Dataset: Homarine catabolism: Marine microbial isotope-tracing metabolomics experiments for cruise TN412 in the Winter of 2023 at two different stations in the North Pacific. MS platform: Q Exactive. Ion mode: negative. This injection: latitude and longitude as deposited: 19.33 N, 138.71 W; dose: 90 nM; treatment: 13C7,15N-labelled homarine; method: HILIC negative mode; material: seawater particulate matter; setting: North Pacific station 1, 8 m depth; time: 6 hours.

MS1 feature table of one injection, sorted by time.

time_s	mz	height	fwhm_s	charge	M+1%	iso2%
508	156.942	3.7e4	7	-	-	-
508	226.939	2.8e4	18	-	-	-
510	132.056	2.4e5	8	-	-	-
510	65.013	2.0e5	8	-	-	-
510	82.040	1.7e5	11	-	-	-
510	92.024	1.2e5	13	-	-	-
510	68.013	1.1e5	20	-	-	-
510	82.029	1.0e5	10	-	-	-
510	110.035	1.0e5	8	-	-	-
510	136.051	9.5e4	11	-	-	-
510	123.055	9.4e4	14	-	-	-
510	66.008	8.6e4	11	-	-	-
510	81.045	7.5e4	12	-	-	-
510	138.066	6.1e4	8	-	-	-
510	111.055	5.2e4	12	-	-	-
510	189.077	4.0e4	15	-	-	-
510	99.019	3.9e4	31	-	-	-
510	109.005	5.7e4	10	-	-	-
511	101.023	3.0e4	13	-	-	-
511	87.008	3.0e4	8	-	-	-
512	79.956	6.3e4	31	-	-	-
512	339.904	5.3e4	42	-	-	-
513	139.016	1.5e5	12	-	-	-
513	141.000	1.0e5	9	-	-	-
514	199.170	4.1e4	23	-	-	-
515	107.035	2.4e5	6	-	-	-
515	61.027	7.6e4	48	-	-	-
516	157.011	3.4e4	7	-	-	-
516	134.048	2.8e4	9	-	-	-
517	117.928	4.9e4	24	-	-	-
517	293.176	4.3e4	50	-	-	-
517	114.935	3.6e4	8	-	-	-
517	112.985	2.6e4	6	-	-	-
518	239.107	2.3e4	7	-	-	-
520	212.017	5.3e4	12	-	-	-
520	167.053	3.4e4	11	-	-	-
521	61.017	7.4e4	37	-	-	-
521	140.071	3.3e4	8	-	-	-
521	96.959	2.9e4	15	-	-	-
522	103.998	7.9e4	67	-	-	-
523	312.012	5.2e4	30	-	-	-
523	95.024	4.6e4	8	-	-	-
523	80.011	3.0e4	17	-	-	-
523	107.024	2.9e4	6	-	-	-
524	101.980	2.7e4	7	-	-	-
524	61.002	1.4e5	20	-	-	-
524	284.268	4.8e4	68	-	-	-
525	68.013	7.7e4	8	-	-	-
525	61.036	6.9e4	25	-	-	-
525	273.077	3.9e4	20	-	-	-
525	147.067	3.5e4	8	-	-	-
527	355.098	5.3e4	48	-	-	-
528	96.969	2.9e4	17	-	-	-
529	180.052	1.5e5	12	-	-	-
529	146.045	8.7e4	11	-	-	-
529	78.918	2.5e4	8	-	-	-
529	287.993	2.3e4	6	-	-	-
530	238.128	3.7e4	9	-	-	-
530	123.989	3.1e4	12	-	-	-
532	228.932	3.1e4	15	-	-	-
533	204.913	6.4e4	52	-	-	-
533	114.935	4.3e4	23	-	-	-
534	105.045	2.1e5	4	-	-	-
534	145.051	2.0e5	5	-	-	-
534	120.056	2.0e5	4	-	-	-
534	130.040	1.4e5	6	-	-	-
534	121.051	1.4e5	5	-	-	-
534	171.067	1.4e5	5	-	-	-
534	131.035	1.3e5	5	-	-	-
534	134.035	1.3e5	5	-	-	-
534	148.051	1.2e5	4	-	-	-
534	133.051	1.2e5	5	-	-	-
534	90.009	1.2e5	5	-	-	-
534	157.051	1.2e5	7	-	-	-
534	118.040	1.1e5	9	-	-	-
534	123.055	1.1e5	6	-	-	-
534	163.062	1.0e5	6	-	-	-
534	162.067	8.8e4	4	-	-	-
534	150.066	8.3e4	16	-	-	-
534	159.067	8.0e4	25	-	-	-
534	186.078	7.3e4	5	-	-	-
534	122.035	7.0e4	15	-	-	-
534	175.062	7.0e4	7	-	-	-
534	188.939	6.0e4	54	-	-	-
534	172.062	5.0e4	5	-	-	-
534	156.942	4.0e4	26	-	-	-
534	189.078	4.0e4	13	-	-	-
534	137.035	3.1e4	6	-	-	-
535	92.024	1.1e5	9	-	-	-
535	82.029	1.0e5	22	-	-	-
535	110.035	5.3e4	13	-	-	-
535	114.019	4.1e4	16	-	-	-
535	161.045	3.8e4	14	-	-	-
535	86.024	7.2e4	23	-	-	-
535	65.997	6.8e4	17	-	-	-
535	194.939	3.5e4	25	-	-	-
536	115.003	3.8e4	15	-	-	-
536	155.001	3.1e4	8	-	-	-
537	141.000	1.1e5	33	-	-	-
538	151.039	4.6e4	23	-	-	-
538	125.035	3.2e4	14	-	-	-
539	211.280	3.9e4	26	-	-	-
540	136.051	8.5e4	19	-	-	-
540	94.992	8.2e4	18	-	-	-
540	61.009	4.3e4	6	-	-	-
540	212.874	4.2e4	20	-	-	-
541	145.051	1.8e5	8	-	-	-
541	65.013	1.8e5	9	-	-	-
541	82.040	1.1e5	9	-	-	-
541	61.027	7.7e4	7	-	-	-
541	133.051	7.4e4	7	-	-	-
541	111.055	7.1e4	14	-	-	-
541	175.062	6.4e4	7	-	-	-
541	147.067	6.3e4	6	-	-	-
541	138.066	6.2e4	17	-	-	-
541	107.024	6.2e4	15	-	-	-
541	124.051	6.0e4	26	-	-	-
541	95.024	5.8e4	14	-	-	-
541	250.037	5.1e4	100	-	-	-
541	108.019	4.5e4	17	-	-	-
541	87.008	4.1e4	21	-	-	-
541	96.056	4.0e4	6	-	-	-
541	93.008	3.5e4	8	-	-	-
541	96.969	2.8e4	12	-	-	-
541	187.062	2.5e4	6	-	-	-
542	133.015	4.6e4	13	-	-	-
544	172.023	9.4e4	13	-	-	-
544	361.130	4.6e4	6	-	-	-
544	406.903	3.7e4	8	-	-	-
544	273.077	3.6e4	9	-	-	-
545	189.077	4.1e4	6	-	-	-
546	61.036	5.9e4	17	-	-	-
546	72.992	3.4e4	16	-	-	-
547	154.947	1.6e5	43	-	-	-
547	74.024	4.4e4	15	-	-	-
547	100.984	1.1e5	94	-	-	-
548	96.976	1.0e5	152	-	-	-
548	61.027	6.7e4	7	-	-	-
548	123.900	3.8e4	7	-	-	-
549	93.045	6.4e4	9	-	-	-
549	148.112	4.7e4	27	-	-	-
549	171.138	3.6e4	40	-	-	-
549	228.932	3.3e4	15	-	-	-
550	194.905	8.3e4	39	-	-	-
550	122.966	7.6e4	78	-	-	-
550	377.143	5.6e4	42	-	-	-
550	114.935	3.2e4	8	-	-	-
551	137.035	7.7e4	12	-	-	-
551	71.013	4.1e4	11	-	-	-
551	129.055	3.9e4	17	-	-	-
551	161.045	3.7e4	9	-	-	-
551	244.906	3.4e4	11	-	-	-
552	188.092	3.8e4	6	-	-	-
553	123.055	7.8e4	6	-	-	-
553	81.045	7.6e4	18	-	-	-
553	148.051	6.7e4	6	-	-	-
553	107.024	6.6e4	6	-	-	-
553	61.027	6.5e4	5	-	-	-
553	163.062	6.1e4	5	-	-	-
553	111.055	5.6e4	6	-	-	-
553	95.024	5.2e4	7	-	-	-
553	157.051	5.0e4	7	-	-	-
553	133.051	4.9e4	7	-	-	-
553	173.957	4.8e4	53	-	-	-
555	150.066	4.6e4	12	-	-	-
556	253.093	2.0e5	11	-	-	-
556	206.046	1.1e5	107	-	-	-
556	194.939	5.9e4	15	-	-	-
556	199.170	3.7e4	31	-	-	-
556	316.089	3.4e4	10	-	-	-
557	275.075	4.7e4	10	-	-	-
557	406.903	4.4e4	13	-	-	-
557	96.959	3.1e4	19	-	-	-
557	87.008	2.8e4	11	-	-	-
558	95.979	1.5e5	103	-	-	-
558	116.071	3.8e4	12	-	-	-
558	80.011	3.7e4	11	-	-	-
558	226.937	2.8e4	17	-	-	-
558	170.996	1.1e5	106	-	-	-
558	162.959	6.1e4	33	-	-	-
558	101.023	4.3e4	41	-	-	-
558	312.011	3.9e4	16	-	-	-
559	156.942	5.9e4	18	-	-	-
559	272.019	5.6e4	77	-	-	-
559	328.925	3.9e4	5	-	-	-
559	222.915	3.4e4	6	-	-	-
561	333.020	6.3e4	7	-	-	-
561	335.017	5.1e4	6	-	-	-
562	107.035	2.1e5	7	-	-	-
562	146.024	4.9e4	40	-	-	-
563	184.007	3.8e4	17	-	-	-
563	115.003	3.0e4	10	-	-	-
564	136.051	6.8e4	8	-	-	-
564	151.025	6.4e4	13	-	-	-
564	269.961	6.4e4	5	-	-	-
564	163.896	6.1e4	5	-	-	-
564	165.894	5.5e4	5	-	-	-
565	267.963	4.8e4	6	-	-	-
566	61.003	1.3e5	20	-	-	-
566	393.913	6.5e4	12	-	-	-
566	118.910	5.1e4	10	-	-	-
566	120.908	4.4e4	9	-	-	-
567	358.874	1.1e5	12	-	-	-
567	283.629	4.7e4	128	-	-	-
568	360.871	6.1e4	4	-	-	-
568	196.065	4.4e4	12	-	-	-
569	356.876	1.0e5	7	-	-	-
569	61.027	1.0e5	17	-	-	-
569	284.733	5.2e4	5	-	-	-
570	292.005	2.3e5	36	-	-	-
570	61.017	1.1e5	28	-	-	-
570	286.731	6.3e4	7	-	-	-
570	208.110	4.6e4	9	-	-	-
571	290.007	2.2e5	34	-	-	-
572	65.013	2.3e5	7	-	-	-
572	105.045	1.5e5	8	-	-	-
572	196.801	6.6e4	16	-	-	-
573	212.131	5.4e4	11	-	-	-
575	115.075	2.2e5	163	-	-	-
575	274.823	1.4e5	17	-	-	-
575	80.902	7.8e4	21	-	-	-
575	212.017	6.3e4	57	-	-	-
575	178.847	4.6e4	10	-	-	-
576	61.115	2.0e5	31	-	-	-
576	61.036	8.7e4	45	-	-	-
577	141.001	1.3e5	58	-	-	-
577	179.844	1.0e5	29	-	-	-
578	267.920	1.1e5	13	-	-	-
578	80.929	9.8e4	19	-	-	-
578	78.931	8.4e4	20	-	-	-
579	265.922	2.5e5	13	-	-	-
579	263.924	1.4e5	13	-	-	-
579	373.773	1.0e5	16	-	-	-
580	91.021	2.0e5	96	-	-	-
580	61.998	1.4e5	251	-	-	-
580	181.842	1.0e5	28	-	-	-
580	138.019	6.3e4	38	-	-	-
581	179.867	1.7e5	16	-	-	-
581	371.775	7.8e4	13	-	-	-
581	375.771	7.7e4	12	-	-	-
581	123.944	4.5e4	7	-	-	-
582	175.871	1.5e5	16	-	-	-
582	376.867	9.7e4	23	-	-	-
583	264.737	9.4e4	14	-	-	-
583	203.903	7.8e4	27	-	-	-
583	78.905	7.4e4	12	-	-	-
584	214.080	1.9e5	139	-	-	-
584	276.821	1.4e5	17	-	-	-
584	207.899	8.6e4	25	-	-	-
584	262.739	8.4e4	17	-	-	-
584	80.903	7.3e4	13	-	-	-
584	200.797	7.2e4	17	-	-	-
584	80.930	6.4e4	6	-	-	-
584	63.999	7.9e4	48	-	-	-
584	298.686	7.5e4	26	-	-	-
584	158.893	4.1e4	7	-	-	-
585	374.869	8.4e4	21	-	-	-
585	296.688	8.0e4	26	-	-	-
585	286.731	6.5e4	16	-	-	-
585	278.716	6.5e4	28	-	-	-
585	171.138	6.0e4	39	-	-	-
585	390.822	5.8e4	4	-	-	-
585	196.065	4.9e4	9	-	-	-
585	169.849	4.1e4	16	-	-	-
585	303.681	3.9e4	7	-	-	-
587	392.820	7.7e4	9	-	-	-
588	205.900	1.4e5	26	-	-	-
588	216.898	1.4e5	17	-	-	-
588	393.913	9.2e4	10	-	-	-
588	178.847	5.8e4	12	-	-	-
589	220.894	1.4e5	18	-	-	-
589	284.733	7.8e4	12	-	-	-
590	198.799	1.5e5	20	-	-	-
590	196.801	7.1e4	10	-	-	-
592	358.874	1.7e5	13	-	-	-
592	354.878	7.0e4	9	-	-	-
592	360.872	5.6e4	9	-	-	-
592	146.024	4.2e4	44	-	-	-
593	218.896	2.4e5	31	-	-	-
593	356.876	1.5e5	12	-	-	-
595	115.075	2.1e5	60	-	-	-
595	93.033	1.9e5	107	-	-	-
595	414.163	4.1e4	7	-	-	-
596	72.992	3.3e4	10	-	-	-
597	118.910	7.7e4	14	-	-	-
597	337.906	6.5e4	21	-	-	-
598	83.024	2.5e5	5	-	-	-
598	109.040	2.5e5	5	-	-	-
598	132.056	2.2e5	8	-	-	-
598	145.051	1.2e5	6	-	-	-
598	120.056	1.2e5	6	-	-	-
598	148.051	1.1e5	6	-	-	-
598	105.045	1.1e5	6	-	-	-
598	68.013	9.5e4	19	-	-	-
598	121.051	9.2e4	7	-	-	-
598	92.024	9.1e4	7	-	-	-
598	118.040	8.3e4	6	-	-	-
598	157.051	7.6e4	7	-	-	-
598	136.051	7.6e4	13	-	-	-
598	134.035	7.6e4	9	-	-	-
598	171.066	7.5e4	17	-	-	-
598	133.051	7.1e4	6	-	-	-
598	82.040	6.9e4	19	-	-	-
598	150.066	6.4e4	8	-	-	-
598	163.062	6.0e4	9	-	-	-
598	131.035	5.8e4	6	-	-	-
598	159.067	4.4e4	7	-	-	-
598	116.959	3.9e4	19	-	-	-
598	114.935	3.1e4	29	-	-	-
598	162.901	2.8e4	5	-	-	-
599	90.970	1.6e5	26	-	-	-
599	65.013	1.2e5	12	-	-	-
600	61.003	1.4e5	6	-	-	-
600	269.961	6.9e4	17	-	-	-
600	163.896	6.9e4	19	-	-	-
600	120.908	6.7e4	18	-	-	-
601	332.860	4.1e4	15	-	-	-
603	116.927	2.0e5	27	-	-	-
603	206.046	6.7e4	15	-	-	-
603	86.024	6.5e4	17	-	-	-
603	283.629	4.0e4	38	-	-	-
603	117.928	2.8e4	14	-	-	-
604	100.985	8.2e4	23	-	-	-
604	267.963	6.1e4	17	-	-	-
604	156.942	5.5e4	14	-	-	-
604	123.055	5.1e4	10	-	-	-
605	333.020	7.2e4	12	-	-	-
605	122.966	6.9e4	12	-	-	-
605	204.913	4.8e4	8	-	-	-
605	162.959	3.8e4	10	-	-	-
607	154.947	6.0e4	12	-	-	-
607	123.942	2.9e4	9	-	-	-
608	253.093	1.9e5	10	-	-	-
608	172.957	1.0e5	14	-	-	-
608	335.017	8.3e4	14	-	-	-
609	71.013	4.8e4	30	-	-	-
609	284.268	4.3e4	12	-	-	-
609	262.123	2.1e4	8	-	-	-
610	107.035	1.9e5	9	-	-	-
610	130.040	5.4e4	14	-	-	-
610	165.894	5.3e4	25	-	-	-
610	159.067	3.2e4	7	-	-	-
611	258.983	8.2e4	12	-	-	-
611	256.236	5.3e4	26	-	-	-
611	115.003	3.4e4	7	-	-	-
611	72.992	3.1e4	9	-	-	-
611	101.060	1.4e5	172	-	-	-
611	179.034	4.4e4	9	-	-	-
611	123.901	3.5e4	15	-	-	-
611	124.010	2.1e4	6	-	-	-
612	224.013	7.8e4	6	-	-	-
612	211.280	3.7e4	36	-	-	-
612	111.019	3.4e4	9	-	-	-
612	123.987	2.3e4	11	-	-	-
613	289.070	1.1e5	10	-	-	-
613	260.980	6.6e4	16	-	-	-
613	74.961	4.8e4	17	-	-	-
614	103.998	8.3e4	51	-	-	-
614	161.045	4.6e4	20	-	-	-
614	194.906	3.9e4	26	-	-	-
615	121.028	1.2e5	36	-	-	-
615	135.894	8.5e4	12	-	-	-
615	140.071	5.2e4	17	-	-	-
615	291.067	4.5e4	10	-	-	-
615	151.039	3.6e4	52	-	-	-
615	197.807	3.4e4	31	-	-	-
616	215.033	2.4e5	10	-	-	-
616	217.030	8.0e4	8	-	-	-
616	61.017	7.4e4	19	-	-	-
616	165.019	6.1e4	20	-	-	-
616	157.050	5.1e4	19	-	-	-
616	212.017	4.5e4	28	-	-	-
616	135.970	4.3e4	29	-	-	-
616	293.176	3.5e4	20	-	-	-
617	61.002	1.1e5	9	-	-	-
617	212.874	3.8e4	36	-	-	-
617	149.045	3.7e4	17	-	-	-
618	119.946	6.4e4	19	-	-	-
618	242.104	6.3e4	19	-	-	-
618	324.009	6.0e4	8	-	-	-
618	189.077	4.5e4	17	-	-	-
618	218.896	4.3e4	16	-	-	-
618	160.842	3.6e4	20	-	-	-
619	328.169	5.4e4	17	-	-	-
619	82.040	4.4e4	7	-	-	-
619	82.029	4.4e4	9	-	-	-
620	187.097	1.8e5	10	-	-	-
620	170.996	9.8e4	21	-	-	-
620	306.013	7.0e4	16	-	-	-
620	172.948	4.6e4	16	-	-	-
621	130.995	6.2e4	16	-	-	-
621	174.946	5.3e4	12	-	-	-
621	114.894	4.8e4	13	-	-	-
621	126.902	3.9e4	21	-	-	-
622	210.931	1.6e5	19	-	-	-
622	140.872	1.1e5	14	-	-	-
622	326.007	6.2e4	8	-	-	-
622	188.092	5.3e4	17	-	-	-
622	116.892	5.1e4	15	-	-	-
622	132.899	4.7e4	39	-	-	-
